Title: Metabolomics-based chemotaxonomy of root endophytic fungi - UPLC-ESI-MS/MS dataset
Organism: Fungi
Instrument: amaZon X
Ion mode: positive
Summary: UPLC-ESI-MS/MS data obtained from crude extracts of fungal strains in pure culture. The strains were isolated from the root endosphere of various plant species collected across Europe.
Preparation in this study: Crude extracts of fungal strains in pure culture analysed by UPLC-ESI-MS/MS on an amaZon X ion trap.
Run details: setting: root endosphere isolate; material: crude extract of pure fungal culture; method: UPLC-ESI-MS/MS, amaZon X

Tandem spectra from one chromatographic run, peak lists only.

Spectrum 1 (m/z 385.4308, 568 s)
229.1195	100
366.8752	13
230.1246	11
367.1885	10
135.1298	8
368.1930	5
183.1115	3
131.0721	3
173.0930	3
107.1056	3

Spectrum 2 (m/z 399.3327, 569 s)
229.1098	100
364.2109	51
381.1943	45
382.1983	33
215.0648	18
135.1157	13
230.1274	12
363.2482	10
187.1169	9
196.0643	9

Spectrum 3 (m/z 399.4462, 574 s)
229.0879	100
364.1826	36
381.2099	32
382.1973	20
363.1879	16
230.1215	13
365.1667	11
197.0487	8
215.0851	8
173.0662	8

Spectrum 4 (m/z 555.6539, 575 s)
537.1140	100
289.1023	93
511.1519	91
539.0603	70
536.1104	43
493.0648	41
525.0950	32
479.0721	32
495.0562	28
405.2282	27

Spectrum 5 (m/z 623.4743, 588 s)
551.1561	100
423.1738	85
569.2122	63
369.0870	63
477.1538	42
495.1552	40
552.2017	15
424.2415	14
496.2039	10
478.3152	9

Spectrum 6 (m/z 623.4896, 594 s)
423.2011	100
606.3516	73
551.1082	68
569.1925	61
495.2006	46
606.0824	44
604.1135	42
605.0742	41
477.2243	37
369.1274	36

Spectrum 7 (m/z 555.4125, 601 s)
511.2040	100
536.2726	96
527.0305	61
539.0335	58
537.0642	41
521.0554	38
489.1552	34
467.1971	28
538.0192	27
493.0630	26

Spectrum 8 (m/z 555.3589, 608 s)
511.1933	100
536.9456	84
523.0253	69
527.0166	51
537.9689	51
493.2292	50
537.2646	48
449.2349	44
510.1879	43
495.0182	41

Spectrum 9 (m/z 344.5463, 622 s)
240.2401	100
300.3396	71
120.1624	58
325.1130	34
244.9494	29
102.0760	20
298.2035	13
315.1074	13
326.2474	12
309.8920	9

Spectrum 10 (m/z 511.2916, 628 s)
377.2931	100
378.3420	50
235.0916	42
164.0898	39
263.0735	34
493.0936	29
494.0681	27
444.1531	24
492.0820	20
467.1219	19

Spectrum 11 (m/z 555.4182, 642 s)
511.2267	100
536.1765	44
535.2632	25
467.0281	23
468.0826	22
333.0643	19
512.2420	18
517.0532	18
493.1891	17
361.0211	17

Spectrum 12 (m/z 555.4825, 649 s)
472.0834	100
511.1517	75
537.1115	49
473.0736	41
467.2372	32
525.0447	27
533.9036	26
534.3093	25
509.0275	23
523.0781	22

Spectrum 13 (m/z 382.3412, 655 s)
298.0887	100
280.0740	39
270.0882	23
299.1011	21
218.0087	18
364.1150	12
254.9892	11
182.0213	10
164.0329	8
281.1256	8

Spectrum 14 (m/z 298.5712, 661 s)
136.0561	100
255.0932	99
279.1248	63
243.1351	51
208.9593	31
183.0851	30
186.9277	23
271.0844	17
239.9593	17
237.0532	15

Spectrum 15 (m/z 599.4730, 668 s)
555.2184	100
581.3640	82
415.1898	64
582.3559	49
583.1028	44
449.2277	39
556.2698	34
502.8035	26
537.2698	24
371.2505	23

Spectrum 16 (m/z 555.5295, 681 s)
539.3342	100
540.3966	26
371.1665	14
455.2036	12
301.1249	12
511.1949	12
538.2100	8
197.9594	8
257.2465	7
537.1213	7

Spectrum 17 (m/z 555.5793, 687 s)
511.1983	100
539.2908	70
536.3850	58
467.2079	41
513.0615	38
539.0524	37
540.2417	35
553.1998	34
537.1495	32
493.2128	32

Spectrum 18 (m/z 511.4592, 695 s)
467.1056	100
475.1424	58
493.1653	56
495.1440	42
477.0684	41
327.1807	40
257.0706	40
423.3176	32
469.1383	26
328.1722	20

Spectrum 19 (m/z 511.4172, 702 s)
475.1235	100
467.2928	61
327.1281	58
476.0667	57
477.0728	56
478.1074	55
493.1350	39
495.3009	26
495.0226	26
154.1468	25

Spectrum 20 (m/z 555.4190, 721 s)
511.2474	100
537.2557	59
538.3345	55
314.8448	49
539.1973	39
371.2093	30
450.2425	29
536.1871	28
523.0123	25
536.6796	25

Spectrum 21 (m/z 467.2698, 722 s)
283.1151	100
368.3334	78
451.2083	38
421.2651	37
271.1495	30
423.1063	28
447.2353	25
423.3140	22
177.0623	15
361.1444	15

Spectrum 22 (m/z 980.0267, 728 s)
923.3545	100
924.3239	59
855.3024	38
659.2141	35
911.3375	34
727.3027	19
856.2883	16
867.2627	13
912.3688	12
728.3021	11

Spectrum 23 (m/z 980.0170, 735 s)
923.3712	100
924.3625	47
911.3522	40
659.2393	29
855.3019	27
727.2607	23
856.3069	17
867.2883	16
551.2084	11
868.2996	10

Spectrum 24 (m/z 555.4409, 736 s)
386.1233	100
511.1996	27
387.1327	24
526.2068	23
354.1228	23
512.2186	21
343.1325	16
276.9654	15
344.9054	13
372.1122	13

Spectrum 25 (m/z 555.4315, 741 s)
277.0388	100
386.0833	87
312.9486	80
536.2849	52
511.1245	48
526.6345	47
493.2204	42
541.1785	40
511.2996	38
354.0748	37

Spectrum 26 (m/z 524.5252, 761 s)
359.1936	100
313.2751	84
359.6691	41
360.1881	35
479.2758	25
327.2524	15
508.5090	9
358.2535	9
314.2963	9
507.2951	9

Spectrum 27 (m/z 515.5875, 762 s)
350.2252	100
350.7360	43
395.3003	35
457.3579	21
351.2791	12
415.2086	9
435.2821	8
499.2492	6
469.3228	6
396.3159	6

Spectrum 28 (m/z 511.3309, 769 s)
467.2198	100
493.1841	50
477.1067	45
491.2284	33
465.2347	33
327.2504	26
361.1473	23
405.1694	23
475.0862	22
479.3384	20

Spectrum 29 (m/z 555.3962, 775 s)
511.2781	100
537.4078	57
386.1028	43
520.4280	31
419.1782	29
493.3748	28
538.4258	28
536.5031	27
467.3147	25
512.2827	25

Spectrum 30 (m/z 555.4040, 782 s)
511.1724	100
371.0784	69
372.0189	56
535.6043	30
497.2617	30
309.2718	29
406.1568	27
512.1109	26
477.1471	26
373.0208	23

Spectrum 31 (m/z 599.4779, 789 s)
555.1857	100
581.3805	99
467.2491	36
559.0327	33
582.3850	32
556.9375	32
537.1628	24
580.3256	21
531.0531	21
524.2972	20

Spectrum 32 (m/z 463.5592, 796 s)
355.1714	100
356.2073	24
445.2192	11
446.2005	2
439.9326	2
357.1719	2
337.2581	2
267.1469	2
447.2117	1
225.0843	1

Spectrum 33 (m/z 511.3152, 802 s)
493.2701	100
467.2399	30
283.1524	19
495.3369	18
449.2285	18
494.3799	18
492.3699	16
327.1117	11
377.2785	10
492.7881	9

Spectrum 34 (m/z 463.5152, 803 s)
445.2255	100
355.1839	87
446.2256	30
356.1762	29
443.3031	13
444.3304	13
447.2985	8
337.1058	7
182.9808	7
333.1933	6

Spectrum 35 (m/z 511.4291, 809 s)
493.2959	100
467.1797	80
256.2120	74
494.2370	53
423.1821	44
327.1066	42
495.1592	37
283.1830	34
468.2228	31
435.1383	28

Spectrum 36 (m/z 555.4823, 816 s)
511.1415	100
513.2137	81
539.2173	49
449.1317	48
298.1107	43
512.2645	41
371.1105	38
427.4109	32
258.9910	30
301.1723	30

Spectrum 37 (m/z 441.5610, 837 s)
423.3016	100
233.1554	85
287.0960	65
235.0889	62
432.6714	55
175.0226	48
201.1290	48
215.1814	47
213.0180	46
173.0295	42

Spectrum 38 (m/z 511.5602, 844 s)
467.2665	100
255.1296	33
283.0467	32
256.1375	30
468.2318	28
411.3069	20
410.1472	18
336.8587	17
481.1155	16
338.1988	16

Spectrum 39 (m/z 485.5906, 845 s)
303.2150	100
304.1807	20
468.2314	17
467.1559	15
369.1452	13
305.1993	12
452.2848	11
261.0709	11
443.0805	11
415.1302	9

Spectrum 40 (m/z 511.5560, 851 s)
467.1551	100
467.3629	59
283.1345	41
472.0871	35
421.2094	34
492.2688	32
256.1805	31
502.1540	28
468.1301	25
493.3251	25

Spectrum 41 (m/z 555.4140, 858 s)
511.2116	100
537.2755	49
536.5328	44
520.6693	34
415.1973	30
297.2852	28
536.3032	28
371.2541	25
545.6766	24
311.1811	24

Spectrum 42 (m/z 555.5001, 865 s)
511.1893	100
493.1828	31
449.2333	22
327.2201	20
321.2095	19
537.3904	18
340.9910	18
371.1562	17
520.5226	17
298.3101	17

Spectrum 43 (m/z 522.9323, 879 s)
298.3173	100
270.2681	63
299.3519	18
271.3184	18
504.2882	4
467.3238	3
395.2408	2
339.2642	2
505.1709	2
461.3657	2

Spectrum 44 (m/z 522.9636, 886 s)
298.3549	100
270.3234	60
505.4486	17
299.3159	14
503.3399	11
339.3108	11
271.3039	10
265.2550	9
465.2339	9
340.1781	7

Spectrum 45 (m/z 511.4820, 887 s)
467.2228	100
468.1985	48
283.0983	42
477.3797	30
405.2206	28
423.1501	23
377.1472	19
255.1015	19
493.7429	18
327.2191	17

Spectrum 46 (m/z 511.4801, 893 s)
255.1017	100
495.3280	25
283.1447	21
467.1016	20
493.2054	16
256.1750	16
361.1395	12
395.0909	12
467.2980	12
379.2755	11

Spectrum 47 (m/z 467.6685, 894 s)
423.1629	100
406.3579	85
449.2182	39
222.1468	39
382.2383	37
283.0620	34
360.9996	33
451.3354	26
286.0248	24
176.9908	23

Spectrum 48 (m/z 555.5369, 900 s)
511.1818	100
467.1900	49
537.3442	48
327.1065	43
299.3329	30
199.1677	28
512.2029	28
468.1895	25
511.3210	22
311.2256	21

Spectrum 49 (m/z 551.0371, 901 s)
298.3200	100
299.3199	20
533.2496	12
296.3256	7
297.2520	5
300.3192	4
467.1839	4
535.4053	3
504.8661	2
505.3979	2

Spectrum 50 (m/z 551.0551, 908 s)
533.1990	100
298.3168	97
534.2413	31
299.3704	16
505.2175	9
535.2064	7
467.1508	6
296.3651	6
393.1582	6
343.1767	5

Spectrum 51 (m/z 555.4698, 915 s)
511.1868	100
493.2333	37
553.4745	30
512.3075	28
449.1170	22
538.3903	18
239.1023	17
537.2214	16
540.2726	16
511.2766	16

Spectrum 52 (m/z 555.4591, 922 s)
511.2045	100
493.2041	29
467.1609	24
494.1917	16
345.6783	15
537.4022	14
538.4651	12
495.1930	12
512.1874	12
461.3343	12

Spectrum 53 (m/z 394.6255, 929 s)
134.0764	100
323.2090	36
322.2057	30
135.0419	8
324.2755	7
282.1862	6
308.1998	4
252.1364	4
283.1520	3
295.1975	2

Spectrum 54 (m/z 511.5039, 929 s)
467.2137	100
495.3651	52
327.0933	50
468.1958	45
465.2722	45
436.4906	43
256.2908	40
389.2718	39
470.2221	36
283.1830	33

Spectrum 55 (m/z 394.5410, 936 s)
268.1602	100
134.0949	59
269.1517	29
323.1512	25
267.1446	22
335.2231	19
322.2191	13
251.1058	9
211.0947	9
199.0698	9

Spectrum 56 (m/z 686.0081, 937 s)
599.1975	100
643.3285	73
515.2507	53
666.4152	26
683.3904	24
625.2646	22
603.3033	22
600.1852	21
644.0220	21
581.2719	18

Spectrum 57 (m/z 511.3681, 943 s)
467.1794	100
468.1844	30
283.0486	28
177.2087	27
509.2140	20
465.2948	20
494.5170	19
283.2986	19
361.1766	17
423.0973	17

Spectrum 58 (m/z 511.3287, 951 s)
467.2134	100
283.1041	50
423.2324	39
491.5165	33
254.2529	32
339.2643	30
335.1413	24
465.4201	21
361.1732	18
468.1443	18

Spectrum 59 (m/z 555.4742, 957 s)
511.2274	100
512.2500	25
467.2311	25
449.1551	24
514.3984	23
553.2383	23
421.0532	20
395.1158	17
511.8967	14
450.2064	14

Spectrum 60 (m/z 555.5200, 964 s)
511.1892	100
423.1955	37
379.1292	26
467.1789	26
538.1137	25
405.1115	21
525.3522	21
519.2439	18
243.0224	17
468.2632	16

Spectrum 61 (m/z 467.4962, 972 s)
423.2009	100
239.0855	37
335.0948	35
283.1814	34
295.0218	30
381.1782	25
451.3309	23
355.0750	23
421.2740	22
422.2147	21

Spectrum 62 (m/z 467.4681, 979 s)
423.1544	100
451.3531	31
337.0646	25
239.0828	23
335.0717	20
395.2946	19
379.0893	18
465.3178	18
449.2065	17
317.1367	17

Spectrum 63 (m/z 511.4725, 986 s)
467.1707	100
423.2086	21
449.1953	21
493.2708	20
465.1657	19
283.1565	19
465.3925	17
509.2921	15
328.1640	14
379.1625	14

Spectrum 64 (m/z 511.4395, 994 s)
467.1742	100
283.1561	40
495.2159	23
405.1734	20
331.1997	18
423.2585	16
468.1615	16
469.0621	15
509.1414	15
259.1784	14

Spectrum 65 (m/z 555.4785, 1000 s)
511.2211	100
493.1534	41
512.1517	28
537.2034	27
405.1681	19
273.0844	16
327.0876	15
283.7097	13
538.3198	12
371.0301	11

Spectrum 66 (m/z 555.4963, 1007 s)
511.2051	100
512.1984	24
449.2871	23
317.0947	21
467.2175	16
493.1396	15
423.1718	15
361.2158	10
301.0885	9
513.3263	9

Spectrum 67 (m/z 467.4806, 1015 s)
423.2098	100
239.1592	67
283.1541	60
258.8661	25
368.3245	25
384.1787	24
449.0564	22
451.2242	21
405.1920	21
361.2185	20

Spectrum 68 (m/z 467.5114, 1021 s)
423.1802	100
239.1371	84
405.1264	38
421.2800	34
424.1238	29
451.0728	25
300.1227	25
406.1090	21
260.0844	20
409.3745	20

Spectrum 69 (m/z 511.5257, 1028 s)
467.2369	100
495.3907	68
256.2323	60
327.1906	43
243.0239	42
283.0306	40
451.1783	37
273.1266	36
450.2132	31
153.8658	31

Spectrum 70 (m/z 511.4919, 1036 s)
467.1465	100
327.0964	67
283.1989	38
467.3484	36
335.0305	35
423.1579	34
405.1342	29
305.0482	29
299.1469	27
361.1268	24

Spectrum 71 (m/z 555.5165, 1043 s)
511.1999	100
423.1737	38
480.1875	34
537.1790	33
539.1952	32
449.1086	28
327.1468	24
512.1287	23
496.3346	22
273.0516	16

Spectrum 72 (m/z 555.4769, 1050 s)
511.2151	100
513.0842	21
327.0621	16
537.1519	15
371.1345	14
468.1544	12
539.3804	11
488.1160	11
423.3333	10
493.1794	9

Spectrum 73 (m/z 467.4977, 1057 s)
239.0894	100
421.1258	87
423.2447	66
283.0924	61
355.0689	58
451.3389	50
223.0203	45
449.3655	41
418.7094	40
317.1103	40

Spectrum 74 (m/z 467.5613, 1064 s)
423.2007	100
451.4128	86
339.1542	73
348.1442	49
424.0911	47
335.1993	45
354.9865	43
406.2589	42
198.9781	38
283.2214	38

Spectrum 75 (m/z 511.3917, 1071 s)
467.2697	100
283.1321	25
493.2971	21
441.3039	15
468.1856	10
362.0886	10
351.0846	9
401.1469	8
509.3033	8
455.2406	8

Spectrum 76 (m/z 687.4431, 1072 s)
430.0270	100
431.0232	90
429.0418	78
643.2787	56
600.1692	33
644.2155	31
599.2549	27
357.0194	21
601.2145	20
685.3045	19

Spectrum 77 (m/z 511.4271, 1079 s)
467.1997	100
379.1623	42
468.1664	29
423.2159	28
361.2340	27
325.3369	27
334.7403	25
418.8042	25
469.9796	22
459.7719	21

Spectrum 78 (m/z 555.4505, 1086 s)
511.1849	100
512.2164	32
361.1285	31
493.1725	30
537.3860	29
497.1982	29
538.3118	27
527.3060	22
498.3977	20
547.0219	20

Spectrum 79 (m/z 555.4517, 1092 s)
511.2664	100
512.2289	68
536.9626	55
537.3254	42
533.1183	41
449.1543	36
341.1756	36
488.7726	36
405.0505	36
538.2310	35

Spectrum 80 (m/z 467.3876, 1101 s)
423.2161	100
282.9384	81
405.1819	70
379.0855	67
449.2536	52
261.0757	52
335.1179	50
443.2140	45
361.1159	43
425.1642	40

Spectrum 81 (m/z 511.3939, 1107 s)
467.1924	100
423.3051	67
505.3674	35
317.1338	30
434.1126	29
381.1781	27
449.2041	26
379.1156	24
495.7272	23
471.9768	23

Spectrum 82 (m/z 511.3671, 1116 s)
467.2407	100
485.6690	41
489.6645	33
495.1550	31
423.1877	30
497.7186	27
437.2247	21
492.3240	20
453.0574	20
468.2077	19

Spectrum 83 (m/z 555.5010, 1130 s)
511.1695	100
423.2663	40
405.1721	34
534.3669	34
493.0296	33
379.1207	24
512.1420	21
525.6747	21
335.2119	21
515.8037	20

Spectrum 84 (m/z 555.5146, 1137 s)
511.2482	100
449.2444	69
512.1956	56
546.5848	52
492.1576	38
305.1099	37
423.1764	37
467.2220	35
510.9587	32
547.1482	32

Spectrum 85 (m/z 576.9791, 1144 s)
283.0947	100
177.1161	85
489.1997	60
533.3534	53
338.9917	43
533.1726	40
239.1647	38
215.0078	34
251.1452	28
512.4282	28

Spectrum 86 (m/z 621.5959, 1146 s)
602.4658	100
603.1801	59
603.5458	59
177.0230	49
550.8657	49
577.2871	49
427.0013	48
383.0504	46
600.1780	46
613.1155	44

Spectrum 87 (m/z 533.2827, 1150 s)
445.2355	100
177.0606	74
489.3109	58
215.0414	56
188.9358	53
383.1154	52
513.6929	51
503.1009	45
295.0806	43
339.1200	41

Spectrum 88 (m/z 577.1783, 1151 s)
533.2857	100
489.2199	98
295.0786	56
215.0961	52
221.0281	40
220.8574	39
313.1884	38
177.0637	37
401.1836	36
339.0892	35

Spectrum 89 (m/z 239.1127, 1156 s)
211.0053	100
219.1584	89
221.0985	67
163.1160	51
165.1473	39
220.8221	38
137.0779	38
182.8969	37
151.0834	34
220.1799	29

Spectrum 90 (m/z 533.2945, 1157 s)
445.1640	100
489.2543	90
239.1480	53
283.0601	50
471.0439	44
327.1363	41
177.0378	40
221.0246	39
339.0773	36
219.0690	31

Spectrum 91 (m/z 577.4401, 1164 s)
489.2659	100
383.1840	88
177.0358	74
295.1739	58
283.1582	56
427.1684	53
195.1413	44
214.9993	44
559.5372	43
220.9763	42
